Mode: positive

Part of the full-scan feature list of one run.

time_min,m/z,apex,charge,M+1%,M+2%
18.96,102.093,1.5e1,-,-,-
18.96,159.973,1.3e1,-,-,-
18.96,106.996,4.5e0,-,-,-
18.97,147.953,4.8e0,-,-,-
18.98,178.002,7.1e0,-,-,-
18.98,158.014,6.1e0,-,-,-
18.98,258.898,2.3e1,-,-,-
18.98,202.013,5.1e0,-,-,-
19.00,160.992,1.5e1,-,-,-
19.00,408.803,1.3e1,-,-,-
19.00,149.956,9.1e0,-,-,-
19.01,235.876,8.1e0,-,-,-
19.01,453.786,6.8e0,-,-,-
19.02,201.017,1.3e1,-,-,-
19.02,241.897,1.1e1,-,-,-
19.02,414.761,5.1e0,-,-,-
19.03,145.946,3.9e1,-,-,-
19.03,115.982,7.1e0,-,-,-
19.03,135.953,4.1e1,-,-,-
19.05,155.011,2.1e1,-,-,-
19.05,116.951,1.0e1,-,-,-
19.05,186.957,9.4e0,-,-,-
19.05,275.900,5.1e0,-,-,-
19.06,111.972,6.1e0,-,-,-
19.09,146.942,1.7e1,-,-,-
19.09,195.913,7.8e0,-,-,-
19.14,100.936,1.1e1,-,-,-
19.14,128.958,2.6e1,-,-,-
19.14,408.795,1.2e1,-,-,-
19.14,195.927,6.1e0,-,-,-
19.16,186.967,1.8e1,-,-,-
19.16,163.945,1.4e1,-,-,-
19.17,139.970,2.3e1,-,-,-
19.18,115.938,4.1e0,-,-,-
19.18,205.020,4.1e0,-,-,-
19.19,100.940,1.3e1,-,-,-
19.23,101.971,7.1e0,-,-,-
19.24,220.050,9.1e0,-,-,-
19.25,155.011,2.6e1,-,-,-
19.25,201.014,8.1e0,-,-,-
19.26,111.034,4.1e0,-,-,-
19.29,158.970,4.3e1,-,-,-
19.29,160.995,1.6e1,-,-,-
19.29,102.099,1.0e1,-,-,-
19.29,115.965,5.6e0,-,-,-
19.31,107.074,8.9e0,-,-,-
19.31,100.940,1.1e1,-,-,-
19.31,128.039,9.1e0,-,-,-
19.31,235.877,4.1e0,-,-,-
19.32,156.024,6.6e0,-,-,-
19.34,174.036,6.1e0,-,-,-
19.36,155.011,2.6e1,-,-,-
19.36,160.998,1.6e1,-,-,-
19.36,223.070,6.1e0,-,-,-
19.36,143.967,2.5e1,-,-,-
19.37,118.946,3.7e1,-,-,-
19.37,201.012,1.3e1,-,-,-
19.37,281.055,7.1e0,-,-,-
19.37,111.034,4.1e0,-,-,-
19.38,146.942,1.0e1,-,-,-
19.38,195.927,6.1e0,-,-,-
19.39,135.950,2.9e1,-,-,-
19.40,144.958,7.1e0,-,-,-
19.42,277.929,4.1e0,-,-,-
19.42,107.077,5.1e0,-,-,-
19.44,142.972,2.3e1,-,-,-
19.45,114.958,7.3e0,-,-,-
